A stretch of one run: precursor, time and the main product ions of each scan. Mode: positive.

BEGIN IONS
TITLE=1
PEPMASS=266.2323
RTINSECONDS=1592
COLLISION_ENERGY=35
237.9663 999
249.1077 613
202.0560 536
166.1284 137
251.1335 122
250.2225 98
167.0906 94
174.1647 52
230.1506 39
222.9805 37
238.9856 32
195.1769 30
138.1410 21
104.8819 12
END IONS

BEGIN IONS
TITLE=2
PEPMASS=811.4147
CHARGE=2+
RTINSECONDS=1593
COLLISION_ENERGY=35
736.5839 999
680.0687 424
737.4526 207
1164.5353 137
666.0483 136
722.6879 128
1165.5835 113
788.6164 100
681.0445 83
793.1808 75
787.8745 69
727.7133 57
1221.5220 57
1065.5110 56
END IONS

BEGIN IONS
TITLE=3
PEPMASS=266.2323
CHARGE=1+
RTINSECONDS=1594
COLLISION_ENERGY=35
238.0316 999
202.0533 490
249.0558 282
165.9846 149
173.9956 87
248.2823 81
250.1433 73
167.1292 53
251.1085 48
175.1783 39
223.1652 29
225.0458 19
167.9363 15
238.9330 13
END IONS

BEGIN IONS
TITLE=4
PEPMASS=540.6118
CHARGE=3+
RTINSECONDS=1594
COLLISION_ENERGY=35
310.0619 999
522.9737 608
491.2331 593
456.5647 570
455.3329 480
524.3835 376
440.3517 375
583.4446 374
363.4421 368
511.4662 311
482.7845 272
234.0281 272
476.4546 259
408.9238 215
END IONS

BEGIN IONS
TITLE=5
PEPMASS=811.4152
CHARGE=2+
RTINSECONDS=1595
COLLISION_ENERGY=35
736.6328 999
680.0883 474
788.1351 175
1164.5430 151
722.6307 140
666.0975 118
737.4951 113
1165.5852 88
1221.6173 76
793.1897 73
1065.5171 73
802.0278 65
1222.6235 54
794.0722 51
END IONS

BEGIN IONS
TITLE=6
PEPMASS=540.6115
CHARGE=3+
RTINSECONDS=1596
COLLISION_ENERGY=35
736.5249 999
369.0484 451
521.8420 427
460.6909 422
365.4070 403
375.0032 353
441.1990 265
496.9787 247
435.5208 230
309.9586 212
523.4586 206
424.9075 155
670.7518 139
477.0387 136
END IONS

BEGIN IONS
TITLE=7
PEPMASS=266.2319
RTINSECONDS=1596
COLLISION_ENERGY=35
237.9583 999
202.1131 637
166.1346 190
249.2190 167
174.0328 92
250.9828 91
167.1664 62
250.2133 56
203.1574 32
229.9431 26
225.1876 23
138.0936 23
223.0638 19
184.8576 16
END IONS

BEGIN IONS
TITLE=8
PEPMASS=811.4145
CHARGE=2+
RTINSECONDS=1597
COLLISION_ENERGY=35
736.6636 999
680.5410 429
737.4776 250
1165.5884 176
788.1984 163
679.8097 154
722.7089 137
1164.4922 128
793.7414 97
666.5359 92
789.0103 74
1065.5660 74
665.9194 74
1066.5107 71
END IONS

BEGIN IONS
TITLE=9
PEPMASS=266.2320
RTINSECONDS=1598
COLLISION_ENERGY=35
237.9594 999
202.0868 461
251.0715 113
174.1146 107
249.9990 98
166.1594 89
248.0266 69
239.0806 41
138.1466 35
249.0325 32
167.1026 30
220.1808 21
175.0612 20
195.1600 19
END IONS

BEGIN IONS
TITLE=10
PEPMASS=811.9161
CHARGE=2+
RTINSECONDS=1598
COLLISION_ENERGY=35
737.0225 999
680.2653 281
788.6221 191
681.0524 170
1165.6244 135
722.8163 93
666.2088 88
1166.6074 65
737.9541 62
793.8809 61
1066.5908 61
723.5250 57
1222.5476 55
1164.6125 52
END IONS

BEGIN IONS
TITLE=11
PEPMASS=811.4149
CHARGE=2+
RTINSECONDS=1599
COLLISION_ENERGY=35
737.0026 999
680.5073 379
736.3102 358
788.2488 249
679.8114 188
1165.5056 173
1164.6030 157
722.7069 139
666.1682 138
728.1135 73
1221.5852 72
793.1973 71
1066.5100 67
1166.5092 59
END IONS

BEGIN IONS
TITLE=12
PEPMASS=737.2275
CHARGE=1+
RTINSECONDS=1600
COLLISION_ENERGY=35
369.0334 999
207.1259 739
351.1335 407
385.1309 356
574.8334 351
565.2379 308
583.1036 260
421.0396 229
718.9953 175
403.1751 173
355.1368 169
547.1798 161
701.0026 145
333.1130 125
END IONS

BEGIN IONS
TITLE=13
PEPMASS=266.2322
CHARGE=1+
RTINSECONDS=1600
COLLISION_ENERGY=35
237.9385 999
201.9837 548
249.2062 123
251.0795 75
174.1423 68
166.0591 55
250.1671 54
138.0557 33
225.2153 30
167.1756 25
223.0204 25
221.0816 21
247.2521 20
126.1435 16
END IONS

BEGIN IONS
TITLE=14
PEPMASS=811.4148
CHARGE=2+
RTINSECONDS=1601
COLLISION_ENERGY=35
736.6554 999
680.4968 357
737.4980 241
679.8863 196
788.2303 166
666.2034 143
1164.6138 135
722.6849 133
1165.5662 131
1222.6505 70
793.3428 70
801.9205 69
1065.4901 66
794.1193 61
END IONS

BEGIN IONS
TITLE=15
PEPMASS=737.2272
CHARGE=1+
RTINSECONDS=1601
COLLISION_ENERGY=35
369.1400 999
207.1102 903
351.1227 430
565.1006 328
575.1100 277
421.2019 266
385.1693 244
403.1406 214
355.1119 203
583.1191 150
701.0599 141
547.0333 131
315.2016 99
439.1724 86
END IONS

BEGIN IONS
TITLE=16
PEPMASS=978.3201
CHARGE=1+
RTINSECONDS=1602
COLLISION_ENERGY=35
860.4133 999
527.6236 412
839.2935 345
421.2137 282
945.6003 225
846.6819 216
956.2375 193
816.2455 177
708.4184 170
941.2371 152
731.6130 141
654.3864 131
848.4146 129
485.9206 118
END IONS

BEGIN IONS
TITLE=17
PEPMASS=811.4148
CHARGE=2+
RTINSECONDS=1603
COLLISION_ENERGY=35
737.0370 999
736.3085 794
679.8997 504
680.5278 399
1164.5542 253
788.1325 249
666.1754 233
722.6815 185
1165.5520 149
1065.5206 118
1221.6556 109
793.6437 105
801.7615 76
1222.6746 73
END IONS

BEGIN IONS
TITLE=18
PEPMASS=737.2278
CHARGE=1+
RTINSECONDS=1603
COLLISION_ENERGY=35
369.0238 999
207.1903 638
351.2329 357
385.1498 334
565.1633 334
546.9576 200
575.1851 154
421.1684 149
355.0425 141
701.1019 139
718.8509 128
403.0676 126
583.2761 96
680.9854 92
END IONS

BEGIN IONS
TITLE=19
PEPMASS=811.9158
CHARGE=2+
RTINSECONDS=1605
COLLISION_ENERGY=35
736.7802 999
737.5117 616
680.2416 490
680.9843 333
788.5838 308
1165.5835 211
723.0871 198
666.2866 150
794.0541 104
1166.5500 100
1066.5339 99
667.0370 84
1222.5627 81
1164.5537 79
END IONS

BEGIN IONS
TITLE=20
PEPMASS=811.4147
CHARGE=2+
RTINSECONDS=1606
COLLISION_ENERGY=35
736.6116 999
680.1058 517
737.4650 196
1164.5271 173
788.1221 158
666.1058 141
1165.4860 118
793.4506 118
722.6851 115
1065.4602 71
681.0451 69
1221.5945 53
1222.6887 50
728.0983 49
END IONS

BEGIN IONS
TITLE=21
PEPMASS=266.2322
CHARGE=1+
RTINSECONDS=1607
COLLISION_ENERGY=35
237.9747 999
249.0961 783
202.0831 543
248.2375 231
166.0743 141
167.0188 89
174.1351 80
251.0851 77
225.1411 49
250.0337 39
229.9141 26
138.1233 25
195.1223 25
221.2467 23
END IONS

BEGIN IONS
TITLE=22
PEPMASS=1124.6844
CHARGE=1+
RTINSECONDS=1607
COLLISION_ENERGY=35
1066.6510 999
1065.6821 985
1106.6777 247
1105.6964 224
995.6248 76
994.5647 65
1038.6934 39
1096.6777 38
1037.6438 36
863.4724 26
1095.6885 26
864.6793 23
898.5073 18
1061.5818 17
END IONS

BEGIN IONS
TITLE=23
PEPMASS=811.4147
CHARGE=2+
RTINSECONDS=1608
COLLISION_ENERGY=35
736.6298 999
680.1263 477
737.4447 212
788.1718 198
1164.6021 152
1165.6051 126
722.7145 126
666.5189 104
681.0873 97
1065.5046 72
665.7601 64
1221.6005 57
1066.5372 55
793.9501 54
END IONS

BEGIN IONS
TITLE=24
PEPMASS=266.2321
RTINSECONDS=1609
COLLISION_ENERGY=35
238.0259 999
202.1092 403
249.1045 200
165.9937 98
251.0588 67
225.0682 65
167.0771 63
174.0691 56
138.0927 55
247.9078 53
250.1650 47
222.9913 25
203.1614 20
229.8486 16
END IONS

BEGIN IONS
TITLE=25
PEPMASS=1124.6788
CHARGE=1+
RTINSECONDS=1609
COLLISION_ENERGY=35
1066.6211 999
1065.6919 849
1106.6677 275
1105.6848 191
995.6119 74
994.5397 68
1038.6881 42
1096.7216 38
1037.7004 34
1095.6406 26
898.7241 22
899.5757 17
949.6110 16
863.6384 15
END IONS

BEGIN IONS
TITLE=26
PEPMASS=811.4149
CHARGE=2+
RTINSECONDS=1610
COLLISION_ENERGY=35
736.6725 999
680.1570 487
737.4583 270
1164.5676 149
666.4836 137
788.2088 137
1165.5536 127
722.8043 124
681.0367 112
788.9880 106
1222.6127 76
1066.4952 67
793.1688 60
1166.5054 59
END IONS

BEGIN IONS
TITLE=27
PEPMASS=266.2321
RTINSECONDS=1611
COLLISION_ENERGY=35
237.9464 999
249.0488 838
202.0248 457
251.0597 99
166.1796 95
174.0979 93
250.0897 67
223.0322 62
166.9977 56
225.1605 37
257.2264 30
239.0007 26
203.0591 21
104.1321 17
END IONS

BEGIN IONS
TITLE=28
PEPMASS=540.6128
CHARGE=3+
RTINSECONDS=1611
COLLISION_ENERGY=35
736.3686 999
491.3166 490
466.8535 352
496.8258 238
737.0054 196
503.8561 193
169.9398 164
1149.4519 158
749.3839 145
341.0230 145
523.5056 142
492.5056 114
520.7792 104
500.5699 102
END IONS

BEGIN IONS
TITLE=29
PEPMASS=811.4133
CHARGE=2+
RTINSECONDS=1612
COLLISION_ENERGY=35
736.6438 999
680.1937 496
737.5621 205
1165.5641 141
1164.5737 138
787.9506 110
788.6306 104
723.0670 102
666.4348 94
681.0239 79
793.1728 68
1065.5221 63
1221.6157 56
727.6028 47
END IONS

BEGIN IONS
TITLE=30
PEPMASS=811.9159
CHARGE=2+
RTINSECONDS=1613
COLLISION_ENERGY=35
736.7989 999
680.5496 506
737.5147 455
788.5660 235
1165.5850 175
666.2394 107
793.6463 97
722.8085 97
1164.5341 96
679.8870 91
1066.5244 89
1222.5566 86
1166.6337 80
723.5393 63
END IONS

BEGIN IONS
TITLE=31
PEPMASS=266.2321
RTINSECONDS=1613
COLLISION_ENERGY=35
238.0056 999
202.0907 523
249.1493 94
166.0894 83
166.9865 79
174.0806 77
225.1856 67
175.0640 50
137.9701 41
251.1201 40
248.0992 33
250.0255 32
223.0644 24
236.1371 19
END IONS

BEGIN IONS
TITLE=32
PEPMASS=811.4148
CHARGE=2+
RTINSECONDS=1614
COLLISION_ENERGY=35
736.6731 999
680.2110 476
737.5143 274
788.2080 181
1165.6516 133
680.9587 131
722.7667 126
666.4091 121
1164.6205 119
793.5686 108
789.0418 89
1065.5286 65
728.0597 62
1222.6665 58
END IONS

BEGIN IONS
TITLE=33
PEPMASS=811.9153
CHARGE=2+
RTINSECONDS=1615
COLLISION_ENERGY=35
736.7546 999
737.4937 805
680.2849 590
681.0028 292
788.5611 239
1165.5547 188
666.2537 145
723.1232 129
793.6997 98
1066.4869 98
1166.5765 97
802.2234 92
1222.6516 92
728.2173 80
END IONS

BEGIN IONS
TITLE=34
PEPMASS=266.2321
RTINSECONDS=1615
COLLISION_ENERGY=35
238.0248 999
202.0958 616
249.1075 225
166.0815 129
248.2941 123
174.0148 116
250.0943 99
250.9208 69
167.1371 56
239.0391 53
225.0456 49
138.1378 42
223.1746 41
203.0937 35
END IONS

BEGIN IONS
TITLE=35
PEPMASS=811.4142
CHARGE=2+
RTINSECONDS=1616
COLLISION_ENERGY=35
736.9881 999
736.3734 871
680.4990 554
679.7979 458
788.1263 313
1164.5507 242
722.6728 200
1165.5889 165
665.8768 124
788.9985 113
1065.4917 98
793.2055 96
1221.6073 92
794.0692 92
END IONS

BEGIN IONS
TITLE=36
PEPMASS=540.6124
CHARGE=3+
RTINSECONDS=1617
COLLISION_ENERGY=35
497.3908 999
521.8614 854
1112.6484 677
405.2932 564
231.7663 545
424.2817 287
679.3325 277
273.4641 265
811.7393 243
504.3918 220
495.5200 191
467.8742 164
609.4836 160
523.1954 96
END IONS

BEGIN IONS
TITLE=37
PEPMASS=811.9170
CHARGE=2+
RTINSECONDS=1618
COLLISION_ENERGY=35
736.9698 999
680.2347 381
788.5301 181
681.0479 173
1165.5907 147
723.0057 117
737.9494 109
666.3220 93
793.5710 75
1066.4678 58
1222.6614 56
1164.5959 55
1166.5790 53
802.4857 48
END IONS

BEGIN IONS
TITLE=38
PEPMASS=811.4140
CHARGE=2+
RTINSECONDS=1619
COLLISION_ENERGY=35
736.5814 999
680.0858 534
788.1469 188
1164.5590 175
737.4753 170
666.1389 130
722.6341 125
1165.5703 113
680.9561 84
801.7924 71
793.1393 71
1065.4351 70
1222.6157 53
1221.6343 52
END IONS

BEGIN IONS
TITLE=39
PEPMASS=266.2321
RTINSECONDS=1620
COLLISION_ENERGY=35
237.9261 999
202.0011 511
251.0430 123
249.1697 100
166.0598 100
174.1025 65
167.1341 62
138.1728 54
222.8570 51
248.2636 32
250.2132 30
175.2030 29
225.1902 27
238.9937 24
END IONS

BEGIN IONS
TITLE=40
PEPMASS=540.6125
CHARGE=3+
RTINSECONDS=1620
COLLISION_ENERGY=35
523.0570 999
396.6118 653
531.6526 486
527.6490 425
307.2903 305
284.0674 263
497.5264 247
753.8951 237
510.0980 228
435.1337 203
456.4205 189
327.1615 182
366.0908 179
356.1014 152
END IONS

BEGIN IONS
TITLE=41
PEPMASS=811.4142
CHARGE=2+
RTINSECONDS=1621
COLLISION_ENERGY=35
736.6147 999
680.4929 318
679.8268 239
737.4536 220
1164.5544 155
1165.6370 124
788.5683 97
666.5142 94
787.8605 92
723.1509 81
793.2095 71
722.3713 71
1221.5725 66
665.8472 59
END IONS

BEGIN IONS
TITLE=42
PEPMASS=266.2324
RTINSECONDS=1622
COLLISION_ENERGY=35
238.0835 999
202.0728 619
249.0848 291
166.0686 149
251.1329 93
174.0951 81
249.9842 81
167.2116 71
248.3011 67
203.0874 24
222.8695 22
192.1499 21
230.1795 21
159.9860 20
END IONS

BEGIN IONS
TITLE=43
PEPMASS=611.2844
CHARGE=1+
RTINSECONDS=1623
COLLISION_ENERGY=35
398.2148 999
449.2276 987
397.2526 500
448.2686 471
578.2965 316
450.2810 238
399.3256 199
195.1220 149
366.3177 139
437.2169 120
369.2021 90
579.2719 85
436.2153 69
236.1341 65
END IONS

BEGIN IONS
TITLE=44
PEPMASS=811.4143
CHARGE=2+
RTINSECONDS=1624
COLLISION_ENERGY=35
736.5915 999
680.0587 433
737.4604 192
1164.5597 164
680.9163 125
788.6118 112
1165.5898 104
722.6664 102
666.4772 85
787.8804 83
793.9187 62
1065.5261 58
801.7808 57
1222.5558 52
END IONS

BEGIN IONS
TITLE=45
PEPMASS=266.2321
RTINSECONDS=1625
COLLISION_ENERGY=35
237.9653 999
202.1488 514
166.0285 137
250.1388 90
251.0893 88
174.0265 70
166.9735 59
249.1985 59
203.0528 37
175.0733 33
222.9145 32
138.0501 27
223.9460 24
239.0955 22
END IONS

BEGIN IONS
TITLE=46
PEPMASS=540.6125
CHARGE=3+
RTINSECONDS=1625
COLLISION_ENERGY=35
523.2831 999
736.4497 875
497.1339 475
367.6622 460
811.5534 371
440.0028 356
179.0415 338
941.6685 324
527.7327 315
1221.5880 287
404.7105 281
680.4758 215
195.0714 157
357.2655 140
END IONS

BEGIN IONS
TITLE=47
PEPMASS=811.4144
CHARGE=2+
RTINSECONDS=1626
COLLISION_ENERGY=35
736.6135 999
680.1725 516
737.4614 194
788.1760 175
666.2874 148
1164.5706 142
1165.5872 118
681.0579 101
723.2623 88
722.3976 70
793.0934 65
1222.5720 64
1065.5367 63
1221.5767 55
END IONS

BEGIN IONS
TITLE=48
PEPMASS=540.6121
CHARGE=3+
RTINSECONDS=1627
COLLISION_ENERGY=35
736.3793 999
728.6124 997
388.0258 636
484.3672 551
367.1569 550
518.4292 542
481.1053 535
509.4592 516
522.2338 471
486.7056 469
514.3951 465
522.8471 382
425.1237 279
195.8211 213
END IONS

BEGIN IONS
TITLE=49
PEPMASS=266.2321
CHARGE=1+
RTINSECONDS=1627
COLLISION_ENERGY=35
237.9694 999
201.9802 470
251.1169 141
249.1588 134
174.1535 73
166.0295 67
167.1216 63
250.0631 58
239.1972 41
137.9737 40
175.0356 31
208.0260 24
203.0096 20
223.0969 20
END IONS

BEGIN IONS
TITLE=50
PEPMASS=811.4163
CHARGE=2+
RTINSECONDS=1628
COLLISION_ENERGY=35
736.7250 999
680.1631 430
737.5010 172
1165.6299 155
722.8928 153
666.3951 138
680.9907 113
1164.5386 110
788.1718 105
728.1118 82
793.5912 81
1065.4954 69
1066.5542 64
788.9782 63
END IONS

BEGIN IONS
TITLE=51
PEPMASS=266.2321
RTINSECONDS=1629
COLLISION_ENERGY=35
237.9026 999
202.0439 686
251.1603 174
223.0247 125
249.1254 97
250.0277 92
166.1546 87
248.1155 61
173.9525 60
195.1237 52
167.1738 43
220.2142 35
221.0434 31
174.9751 22
END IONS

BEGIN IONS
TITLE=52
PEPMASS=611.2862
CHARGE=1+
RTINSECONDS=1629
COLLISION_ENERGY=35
398.2511 999
449.2070 975
397.2791 466
448.1982 410
578.2222 349
450.1647 180
399.2725 169
437.1618 152
195.0866 150
366.2314 121
369.2211 101
579.2552 79
436.1738 65
368.2277 63
END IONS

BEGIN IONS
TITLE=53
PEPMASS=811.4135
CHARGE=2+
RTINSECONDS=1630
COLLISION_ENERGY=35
737.0137 999
680.0787 711
736.3862 565
788.1618 240
1164.5406 190
1165.4971 171
722.7405 157
666.0844 134
680.9766 130
1221.6191 79
794.0024 71
1066.5173 70
793.2151 70
1222.6460 67
END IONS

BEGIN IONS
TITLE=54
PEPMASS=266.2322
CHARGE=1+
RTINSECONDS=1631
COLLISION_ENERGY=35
237.9906 999
201.9818 598
249.1727 212
250.1282 115
251.1496 100
165.9470 92
223.1140 68
167.1062 65
248.0528 64
174.1098 48
138.1123 36
220.1644 29
203.0153 24
195.0418 21
END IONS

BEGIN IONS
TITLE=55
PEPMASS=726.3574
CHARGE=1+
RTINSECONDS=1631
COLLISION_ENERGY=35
716.5696 999
627.3657 925
609.3549 716
708.2845 669
600.1503 397
596.2567 314
466.4117 235
628.4603 157
540.8073 148
694.2668 147
546.0099 118
707.3030 118
592.6429 117
297.0285 92
END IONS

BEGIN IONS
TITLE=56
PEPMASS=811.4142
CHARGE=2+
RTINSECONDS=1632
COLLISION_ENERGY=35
736.6154 999
680.5640 282
679.9467 282
788.1829 165
737.3995 163
1164.5328 141
666.1424 132
1165.5889 112
723.0905 70
793.6522 68
1221.5790 65
1222.5867 57
722.4074 51
1065.5166 50
END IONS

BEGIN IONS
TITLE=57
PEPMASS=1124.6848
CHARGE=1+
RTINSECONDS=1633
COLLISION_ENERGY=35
1066.6445 999
1065.7130 713
1106.6663 247
1105.6858 147
995.6223 65
994.5352 55
1038.6669 43
1096.7136 42
1037.7148 23
1095.5861 22
864.5275 20
863.4729 20
1062.8328 17
899.4044 15
END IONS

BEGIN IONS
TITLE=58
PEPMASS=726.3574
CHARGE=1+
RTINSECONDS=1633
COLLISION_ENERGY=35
627.4233 999
609.3712 905
595.8941 808
596.8515 720
446.4094 519
431.3103 298
497.6536 295
529.2214 271
671.6292 240
694.3325 240
707.5135 220
461.9539 214
504.4598 209
470.2456 201
END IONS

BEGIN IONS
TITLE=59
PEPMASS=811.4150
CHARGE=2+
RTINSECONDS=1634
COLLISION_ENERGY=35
736.6340 999
680.1285 566
737.4634 228
788.1668 216
1164.5117 152
1165.5708 135
666.1705 125
722.6149 121
681.1016 99
793.2494 73
1221.6289 69
1065.4746 60
727.8560 57
1222.5920 54
END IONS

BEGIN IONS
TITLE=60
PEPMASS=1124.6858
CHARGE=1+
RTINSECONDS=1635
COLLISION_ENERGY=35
1066.6416 999
1065.6462 653
1106.6470 269
1105.6382 143
995.5996 68
994.5513 47
1038.7219 38
1096.7097 34
1037.6987 25
1095.6240 22
863.6621 16
864.5460 15
1062.6063 15
1067.6208 14
END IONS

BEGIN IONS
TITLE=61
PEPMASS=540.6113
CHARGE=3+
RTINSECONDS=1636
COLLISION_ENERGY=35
736.3957 999
522.6907 415
479.8826 317
496.7242 312
279.3851 302
426.4626 147
314.7612 136
378.1104 131
309.9105 103
364.3494 87
440.8931 84
464.2465 75
211.1634 70
513.5620 67
END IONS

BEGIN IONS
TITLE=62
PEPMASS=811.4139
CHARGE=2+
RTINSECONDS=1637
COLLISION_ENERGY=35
736.9791 999
736.2770 733
680.1501 706
788.1520 282
1164.5353 230
722.6483 176
1165.5878 164
666.1192 159
680.9577 146
793.6061 113
1221.5737 112
1065.4590 104
801.8365 95
1066.4645 56
END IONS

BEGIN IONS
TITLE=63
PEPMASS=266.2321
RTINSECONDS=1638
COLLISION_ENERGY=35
238.0578 999
202.0032 570
249.1259 169
166.0895 139
251.1805 99
173.9786 70
167.0707 64
223.0373 37
109.0424 24
239.1304 23
248.0052 23
203.0331 22
141.1582 17
194.9980 17
END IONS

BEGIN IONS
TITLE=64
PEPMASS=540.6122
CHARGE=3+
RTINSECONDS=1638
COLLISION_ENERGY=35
310.0258 999
341.1375 778
480.9314 508
522.5027 506
377.9252 457
808.3729 432
360.1763 405
736.1880 403
224.2401 393
567.3294 342
159.1984 311
180.2596 260
525.9986 241
421.8264 240
END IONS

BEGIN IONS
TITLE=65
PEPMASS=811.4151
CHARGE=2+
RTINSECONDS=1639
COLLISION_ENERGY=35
736.6257 999
680.0910 421
788.5384 166
1164.5203 150
737.5224 140
1165.5582 123
666.0820 112
723.1898 81
680.9818 78
1221.6069 70
1065.5566 66
722.3264 59
794.0511 58
787.8098 54
END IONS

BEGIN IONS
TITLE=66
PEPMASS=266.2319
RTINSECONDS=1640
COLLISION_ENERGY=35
238.0856 999
202.0194 603
248.9492 152
251.0213 107
174.0270 95
167.1061 90
248.0077 87
166.0595 73
250.0325 70
223.1079 67
138.0491 67
203.1101 60
195.0189 42
239.0258 41
END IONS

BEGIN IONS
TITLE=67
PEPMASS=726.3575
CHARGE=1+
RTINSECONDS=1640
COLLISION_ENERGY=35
627.4774 999
596.5231 872
609.2696 731
690.3658 324
708.0813 314
334.2542 306
333.2368 289
341.7585 235
628.5029 205
637.0096 201
469.3094 199
613.3977 192
610.3403 187
654.3887 139
END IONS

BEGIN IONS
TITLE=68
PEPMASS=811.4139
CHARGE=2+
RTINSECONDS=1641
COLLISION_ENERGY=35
736.6391 999
680.1310 515
737.4399 194
788.1997 187
1164.5452 145
1165.6196 144
666.1483 141
722.7692 126
1221.6689 76
681.0480 75
1065.5605 68
793.1952 52
1066.6005 49
727.7208 42
END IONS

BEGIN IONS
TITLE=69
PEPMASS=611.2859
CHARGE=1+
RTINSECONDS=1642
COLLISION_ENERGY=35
449.2742 999
398.2965 930
397.3510 460
448.2609 418
578.3008 251
450.2568 168
399.3566 161
366.3365 124
195.1104 121
369.2144 103
437.1983 92
436.2828 71
579.3228 69
368.2455 63
END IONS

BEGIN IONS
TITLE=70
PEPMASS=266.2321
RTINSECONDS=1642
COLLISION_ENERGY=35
237.9309 999
202.0778 406
249.1044 176
251.1329 106
166.0387 102
174.0997 95
250.1287 84
167.1356 70
222.9606 64
248.1440 50
218.0316 37
221.1981 32
138.1438 27
238.9018 24
END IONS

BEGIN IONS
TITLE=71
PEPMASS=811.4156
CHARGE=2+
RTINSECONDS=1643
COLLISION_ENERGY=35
737.0485 999
680.4681 438
736.3116 438
788.2565 247
679.7931 197
1164.5419 148
722.6588 143
1165.5836 140
666.1746 129
793.6903 91
1066.5198 77
1222.5833 69
801.7827 63
1221.6135 62
END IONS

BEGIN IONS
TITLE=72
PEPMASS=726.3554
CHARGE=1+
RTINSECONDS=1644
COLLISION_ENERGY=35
708.5127 999
609.2979 817
627.4301 737
596.5638 491
608.6609 456
612.1141 279
709.7737 252
336.1887 246
696.0936 245
285.8657 237
613.6639 227
675.7646 212
689.1865 199
707.4504 156
END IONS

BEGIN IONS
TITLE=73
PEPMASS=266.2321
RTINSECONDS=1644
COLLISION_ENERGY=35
237.9860 999
202.0074 474
166.1577 142
249.0555 140
250.9729 95
249.9794 75
167.0833 41
174.1035 39
248.1223 35
203.0495 23
220.1569 22
239.2137 21
221.1287 16
185.1641 15
END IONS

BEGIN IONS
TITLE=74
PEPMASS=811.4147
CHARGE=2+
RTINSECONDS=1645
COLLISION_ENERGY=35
736.7108 999
680.1418 433
737.5192 200
788.2729 150
722.7778 143
1164.5787 125
681.0575 115
1165.6381 115
666.1129 113
1222.5890 66
793.3853 63
794.1861 62
1221.6021 58
788.9995 56
END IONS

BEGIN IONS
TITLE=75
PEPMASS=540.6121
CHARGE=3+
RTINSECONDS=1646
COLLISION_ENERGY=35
736.2840 999
522.4960 256
442.1348 214
408.3903 189
421.7365 82
512.1898 79
429.1539 65
443.4105 53
440.1731 41
336.2000 25
377.8892 23
END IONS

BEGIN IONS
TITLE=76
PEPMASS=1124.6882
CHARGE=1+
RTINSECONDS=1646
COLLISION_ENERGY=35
1065.6711 999
1066.6633 932
1106.6323 223
1105.6564 220
994.6376 83
995.6140 60
1096.6394 39
1038.6741 34
1095.6327 31
1037.6606 30
863.4950 23
864.5800 21
898.5811 18
899.6776 17
END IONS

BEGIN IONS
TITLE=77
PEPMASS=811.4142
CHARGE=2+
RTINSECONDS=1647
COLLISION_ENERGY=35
736.6245 999
680.1093 443
788.1303 208
737.4438 195
1164.4893 175
666.0986 161
680.9269 147
1165.5634 140
722.6688 100
794.0222 69
793.2355 62
1065.4521 62
1221.6538 59
727.7501 52
END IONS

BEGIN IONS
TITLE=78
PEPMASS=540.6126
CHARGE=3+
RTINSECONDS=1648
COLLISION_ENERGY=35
313.7997 999
379.1821 939
1163.7030 720
464.6185 712
406.3765 630
228.1292 423
232.1229 339
491.3727 339
310.1147 295
396.3958 289
217.9981 273
283.3466 272
422.9643 270
466.8544 247
END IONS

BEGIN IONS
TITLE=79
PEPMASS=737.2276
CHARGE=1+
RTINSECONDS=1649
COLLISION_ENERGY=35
369.0847 999
680.5037 608
583.2996 483
420.9965 471
717.3236 401
699.2338 359
207.1444 329
666.0231 313
351.1811 260
345.1460 220
718.9564 209
403.0662 193
619.4569 185
608.6133 182
END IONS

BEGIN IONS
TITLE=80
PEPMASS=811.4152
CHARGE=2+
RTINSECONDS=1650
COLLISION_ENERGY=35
737.0555 999
736.3791 795
680.1380 661
788.2049 235
1164.5642 208
666.1403 195
1165.6250 176
722.7261 168
1065.5015 132
680.9919 122
788.9689 107
1222.5227 90
793.8953 70
1221.5474 68
END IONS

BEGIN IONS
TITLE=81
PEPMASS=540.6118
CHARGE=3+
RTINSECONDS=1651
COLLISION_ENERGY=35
453.9175 999
497.6953 733
509.6212 663
449.0253 640
745.5082 628
450.7943 581
287.0526 546
512.3428 511
496.9085 509
413.1760 456
355.2496 351
504.2955 320
626.4177 307
523.0639 298
END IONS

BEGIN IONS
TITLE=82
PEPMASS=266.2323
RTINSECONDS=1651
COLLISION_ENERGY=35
237.9709 999
201.9530 624
249.1132 448
165.9981 160
251.0159 127
250.1060 80
167.0900 69
203.0539 46
138.1348 39
223.0377 34
220.1013 24
174.9431 20
251.8940 19
194.9188 17
END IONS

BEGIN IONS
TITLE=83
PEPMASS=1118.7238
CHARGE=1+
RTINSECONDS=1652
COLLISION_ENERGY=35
607.3171 999
681.7908 537
618.2316 389
782.7993 385
822.2750 238
1088.4788 197
END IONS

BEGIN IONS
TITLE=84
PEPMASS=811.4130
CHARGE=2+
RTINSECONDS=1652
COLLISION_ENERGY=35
736.6223 999
680.1360 510
788.1380 174
737.5250 161
1164.5657 145
1165.5868 100
723.0861 92
666.5231 80
681.0050 77
1065.4739 76
793.2104 62
1221.6609 58
665.8287 51
801.8361 51
END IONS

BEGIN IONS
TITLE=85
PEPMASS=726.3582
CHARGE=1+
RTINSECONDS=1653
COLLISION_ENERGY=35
708.3724 999
682.3232 720
610.3574 367
609.0301 352
577.0298 329
707.4007 323
627.3636 322
613.3819 318
552.5850 314
316.1624 311
518.6573 271
607.1561 268
482.0673 254
479.4302 224
END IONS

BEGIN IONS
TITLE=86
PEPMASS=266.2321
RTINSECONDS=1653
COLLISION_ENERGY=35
238.0080 999
249.0261 879
201.9621 554
166.1419 132
251.0975 110
250.0972 103
174.1038 69
167.1514 54
225.0308 29
223.1335 28
221.1180 21
175.0358 21
253.1366 14
203.0956 14
END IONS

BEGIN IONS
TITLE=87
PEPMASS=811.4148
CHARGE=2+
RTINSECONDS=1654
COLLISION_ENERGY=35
737.0715 999
680.1254 939
736.4137 859
788.2278 240
666.2413 239
1165.5591 210
1164.5400 176
680.9898 172
722.7197 165
793.5091 112
728.2571 107
1066.4705 101
1222.5698 96
1065.4835 95
END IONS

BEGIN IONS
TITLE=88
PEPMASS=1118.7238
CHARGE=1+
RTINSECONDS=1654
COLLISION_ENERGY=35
682.1606 999
1071.2809 848
732.3530 563
1045.6002 404
END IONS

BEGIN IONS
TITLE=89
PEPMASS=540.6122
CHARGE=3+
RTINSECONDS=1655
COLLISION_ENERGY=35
609.4741 999
482.5991 580
679.8510 397
525.4299 326
423.1961 285
510.8857 246
779.6976 230
510.1282 190
347.2003 163
327.3592 157
522.3874 152
438.1440 131
1221.2692 124
428.2659 119
END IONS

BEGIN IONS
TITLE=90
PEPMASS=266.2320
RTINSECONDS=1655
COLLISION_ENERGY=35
238.0693 999
202.0688 548
166.1780 126
174.1851 105
251.0735 104
250.0753 80
249.1505 75
167.1005 72
239.2275 45
222.9881 43
138.1644 20
242.8701 18
203.2316 17
236.2346 16
END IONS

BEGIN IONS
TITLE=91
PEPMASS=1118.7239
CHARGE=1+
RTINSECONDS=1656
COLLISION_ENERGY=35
1074.9326 999
669.4081 564
952.7939 482
779.4948 444
END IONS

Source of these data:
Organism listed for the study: Brassica oleracea var. capitata
Instrument: LTQ-FT (Thermo Fisher Scientific)
Run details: tissue: leaf; organism: Brassica oleracea var. capitata; cultivar: Satsuki Jouou
Dataset: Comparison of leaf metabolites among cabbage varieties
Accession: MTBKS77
